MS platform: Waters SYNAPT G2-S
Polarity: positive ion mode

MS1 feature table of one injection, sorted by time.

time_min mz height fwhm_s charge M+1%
7.58 358.186 5.7e2 7 - -
7.58 340.152 5.4e2 14 - -
7.58 242.115 4.8e2 17 - -
7.58 219.048 4.7e2 10 - -
7.59 256.119 1.1e3 10 - -
7.59 368.155 8.6e2 5 - -
7.59 138.974 8.0e2 9 - -
7.59 234.098 7.4e2 24 - -
7.59 232.118 7.3e2 6 - -
7.59 269.114 6.4e2 7 - -
7.59 299.125 5.6e2 21 - -
7.59 201.087 5.0e2 9 - -
7.61 124.087 2.6e3 23 1 8
7.61 357.166 2.3e3 7 1 22
7.61 213.124 1.5e3 14 - -
7.61 301.140 1.5e3 6 - -
7.61 383.202 1.1e3 7 - -
7.61 268.118 9.9e2 7 - -
7.61 644.183 9.8e2 4 - -
7.61 264.123 9.7e2 9 - -
7.61 386.165 7.1e2 11 1 39
7.61 204.087 6.6e2 11 - -
7.61 451.123 6.4e2 7 - -
7.61 211.058 6.4e2 8 - -
7.61 708.220 6.2e2 15 - -
7.61 474.165 5.4e2 29 - -
7.63 283.129 1.4e3 16 - -
7.63 379.151 7.9e2 6 - -
7.63 370.152 7.2e2 10 - -
7.63 285.145 7.0e2 9 - -
7.63 456.154 6.6e2 15 - -
7.63 253.155 6.3e2 25 - -
7.63 166.098 6.0e2 11 - -
7.63 294.101 5.3e2 17 - -
7.63 318.129 5.3e2 5 - -
7.63 132.077 4.8e2 13 - -
7.64 275.160 2.3e3 6 1 14
7.64 261.110 9.5e2 8 - -
7.64 215.139 9.0e2 7 - -
7.64 257.114 7.5e2 24 - -
